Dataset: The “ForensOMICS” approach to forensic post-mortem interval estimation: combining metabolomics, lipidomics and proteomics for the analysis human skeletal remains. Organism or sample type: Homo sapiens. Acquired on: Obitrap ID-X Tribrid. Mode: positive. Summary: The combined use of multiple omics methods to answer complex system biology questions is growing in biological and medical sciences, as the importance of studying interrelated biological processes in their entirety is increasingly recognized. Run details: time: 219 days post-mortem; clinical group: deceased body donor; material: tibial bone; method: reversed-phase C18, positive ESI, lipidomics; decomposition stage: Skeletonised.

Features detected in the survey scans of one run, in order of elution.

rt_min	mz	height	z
9.14	475.416	7.3e5	1
9.15	569.435	2.6e5	-
9.16	612.558	4.2e5	1
9.16	531.479	2.0e5	-
9.17	887.570	8.7e5	1
9.17	617.513	4.7e5	-
9.17	730.670	2.9e5	-
9.18	638.574	7.2e5	-
9.18	844.707	3.1e5	1
9.19	709.615	5.1e5	1
9.19	782.652	4.0e5	-
9.20	832.668	2.6e5	1
9.21	815.702	8.4e5	1
9.21	639.577	3.4e5	-
9.21	643.528	3.2e5	1
9.21	808.668	2.8e5	1
9.21	698.257	2.2e5	1
9.22	792.674	2.6e5	-
9.23	903.565	4.3e5	1
9.23	842.667	2.1e5	-
9.23	575.415	1.9e5	-
9.24	784.668	9.8e5	1
9.24	1052.772	7.4e5	1
9.24	726.641	3.4e5	-
9.24	739.626	2.4e5	-
9.24	754.657	2.2e5	-
9.24	766.657	2.0e5	-
9.24	634.615	1.9e5	-
9.25	789.686	5.5e5	1
9.25	559.512	2.9e5	-
9.25	910.126	2.5e5	-
9.25	968.169	2.3e5	-
9.25	510.035	2.1e5	-
9.25	833.638	2.1e5	-
9.25	568.444	1.9e5	-
9.25	735.678	1.9e5	-
9.25	609.573	1.8e5	-
9.26	602.589	3.8e5	1
9.26	572.465	2.6e5	-
9.26	756.689	2.0e5	-
